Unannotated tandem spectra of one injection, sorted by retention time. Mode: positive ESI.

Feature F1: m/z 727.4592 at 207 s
peak_mz = [392.2685, 727.4606]
int = [2, 100]

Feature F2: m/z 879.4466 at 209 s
peak_mz = [488.2762, 530.1924, 548.2037, 635.2429, 637.2521, 774.4078, 775.4035, 792.4084, 861.4365, 862.4275, 879.4411]
int = [5, 7, 12, 23, 7, 9, 5, 7, 19, 6, 100]

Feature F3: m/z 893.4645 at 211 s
peak_mz = [520.3063, 548.2086, 550.2199, 603.2126, 635.2416, 636.2409, 637.2618, 658.3374, 770.3965, 788.4175, 789.4235, 806.4339, 875.4498, 876.4494, 893.4601]
int = [4, 7, 5, 3, 24, 9, 6, 4, 4, 10, 5, 6, 21, 11, 100]

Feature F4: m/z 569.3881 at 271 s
peak_mz = [277.1766, 278.1797, 279.1923, 280.1974, 281.1940, 313.1809, 314.1842, 326.1464, 327.1607, 328.1640, 329.1734, 330.1756, 331.1747, 368.3517, 567.3705, 569.3815]
int = [100, 21, 42, 7, 2, 8, 1, 1, 78, 14, 54, 7, 3, 1, 19, 18]

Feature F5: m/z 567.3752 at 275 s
peak_mz = [226.9477, 277.1761, 278.1794, 279.1899, 313.1850, 326.1483, 327.1609, 328.1604, 329.1745, 564.3870, 567.3702]
int = [2, 100, 15, 14, 4, 2, 74, 13, 17, 3, 15]

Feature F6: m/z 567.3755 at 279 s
peak_mz = [157.0910, 251.1458, 277.1762, 278.1808, 279.1895, 307.2072, 313.1830, 327.1591, 328.1631, 329.1692, 363.2719, 366.3709, 525.3074, 564.3763, 565.3209, 567.3702]
int = [3, 2, 100, 18, 15, 4, 4, 51, 14, 9, 5, 3, 3, 3, 4, 13]

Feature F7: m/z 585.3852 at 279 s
peak_mz = [311.2951, 368.3520, 369.3543, 401.1974, 582.4692, 583.0377, 583.3679, 585.3800]
int = [2, 5, 2, 1, 2, 1, 6, 100]

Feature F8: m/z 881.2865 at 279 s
peak_mz = [172.1066, 268.0271, 286.0351, 288.0318, 471.1061, 472.1074, 473.1025, 474.1064, 475.1006, 476.0995]
int = [7, 1, 4, 3, 100, 29, 66, 16, 8, 1]

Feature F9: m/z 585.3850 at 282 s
peak_mz = [311.2936, 312.2999, 368.3513, 369.3501, 370.3592, 401.1976, 415.1762, 417.1934, 582.4705, 583.3654, 585.3801]
int = [1, 1, 5, 1, 1, 1, 1, 2, 1, 48, 100]

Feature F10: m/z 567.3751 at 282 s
peak_mz = [226.9473, 277.1769, 278.1776, 279.1931, 280.1992, 307.2050, 313.1841, 327.1609, 328.1646, 329.1746, 330.1700, 363.2662, 564.3763, 567.3720]
int = [4, 100, 21, 20, 2, 3, 7, 55, 12, 21, 3, 8, 3, 9]

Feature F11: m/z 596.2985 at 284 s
peak_mz = [497.2779, 596.2940]
int = [3, 100]

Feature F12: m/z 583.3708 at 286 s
peak_mz = [311.2944, 343.1491, 368.3536, 401.1969, 415.1781, 416.1775, 417.1880, 581.3642, 583.3663]
int = [1, 1, 3, 2, 1, 1, 1, 1, 100]

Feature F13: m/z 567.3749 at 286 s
peak_mz = [226.9494, 277.1764, 278.1800, 279.1931, 280.1967, 313.1842, 314.1838, 327.1613, 328.1651, 329.1751, 330.1805, 564.3739, 567.3720]
int = [2, 100, 16, 30, 2, 10, 2, 47, 11, 20, 2, 2, 12]

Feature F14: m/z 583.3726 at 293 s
peak_mz = [277.1750, 329.1770, 343.1563, 368.3502, 401.1974, 402.1978, 415.1776, 417.1901, 581.3585, 583.3663]
int = [1, 1, 1, 1, 3, 1, 2, 1, 1, 100]

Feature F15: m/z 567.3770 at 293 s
peak_mz = [183.1661, 277.1764, 278.1790, 279.1894, 313.1804, 327.1605, 328.1653, 329.1653, 385.2023, 563.3773, 564.3793, 567.3702]
int = [2, 100, 20, 6, 8, 34, 6, 3, 4, 1, 2, 13]

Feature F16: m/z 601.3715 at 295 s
peak_mz = [471.2384, 598.3963, 598.9008, 599.4006, 601.3683]
int = [9, 100, 100, 45, 6]

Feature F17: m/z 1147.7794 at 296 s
peak_mz = [583.3646, 584.3660, 585.3794, 586.3790, 587.3782]
int = [100, 32, 67, 24, 6]

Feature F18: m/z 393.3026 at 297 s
peak_mz = [238.0961, 239.1003, 240.1012, 252.1120, 253.1194, 281.1698, 294.1585, 378.2537, 379.2645, 380.2545, 393.2985]
int = [100, 19, 2, 9, 9, 4, 2, 4, 19, 3, 55]

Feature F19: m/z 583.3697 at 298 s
peak_mz = [343.1572, 368.3554, 401.1984, 402.1976, 415.1765, 581.3732, 583.3660]
int = [2, 3, 10, 2, 1, 1, 100]

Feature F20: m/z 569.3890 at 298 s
peak_mz = [226.9536, 277.1761, 278.1794, 279.1928, 280.1944, 313.1849, 327.1591, 328.1629, 329.1742, 341.1610, 385.1635, 567.3691, 569.3856]
int = [5, 100, 13, 43, 6, 22, 29, 8, 22, 5, 8, 9, 12]

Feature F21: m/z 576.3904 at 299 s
peak_mz = [576.3867, 576.8857]
int = [100, 59]

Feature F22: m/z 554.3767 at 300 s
peak_mz = [313.1823, 324.3272, 550.6283, 551.3209, 551.6301, 554.3735]
int = [2, 3, 3, 3, 4, 100]

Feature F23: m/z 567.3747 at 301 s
peak_mz = [226.9472, 277.1765, 278.1788, 279.1860, 313.1816, 327.1606, 328.1646, 532.3599, 532.8597, 564.3793, 567.3724]
int = [4, 100, 21, 3, 9, 38, 6, 5, 2, 7, 16]

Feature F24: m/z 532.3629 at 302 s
peak_mz = [530.4218, 532.3596]
int = [4, 100]

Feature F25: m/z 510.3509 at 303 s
peak_mz = [329.1714, 510.3479]
int = [5, 100]

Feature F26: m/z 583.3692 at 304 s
peak_mz = [183.1662, 347.1735, 368.3560, 401.1983, 402.1997, 403.1964, 481.2840, 482.2859, 513.3343, 515.3424, 537.3118, 581.3497, 583.3662]
int = [2, 1, 2, 72, 9, 5, 11, 5, 1, 1, 2, 1, 100]

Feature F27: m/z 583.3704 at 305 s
peak_mz = [368.3543, 369.3516, 401.1959, 402.1990, 403.1959, 445.3253, 481.2817, 482.2898, 513.3239, 581.3756, 583.3635]
int = [5, 3, 58, 6, 5, 2, 3, 3, 4, 4, 100]

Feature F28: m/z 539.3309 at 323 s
peak_mz = [441.2177, 442.2198, 497.2786, 498.2815, 499.2831, 539.3243]
int = [16, 4, 100, 36, 7, 24]

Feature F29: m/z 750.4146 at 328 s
peak_mz = [617.5123, 653.3273, 693.3524, 694.3601, 695.3521, 709.3813, 710.3831, 711.3817, 712.3795]
int = [6, 5, 11, 4, 4, 100, 53, 53, 15]

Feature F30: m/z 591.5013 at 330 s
peak_mz = [299.2665, 589.4113, 591.4949]
int = [4, 6, 100]

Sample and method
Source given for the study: Marine Actinomycetes
MS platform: micrOTOF-Q II
Preparation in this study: Small-scale cultures in ISP2 medium extracted with butanol; analysed by LC-MS on a micrOTOF-Q II.
Material: culture extract
Medium: ISP2
Strain: CNX117
Extract: butanol
Dataset: 1000Actinomycetes-Butanol
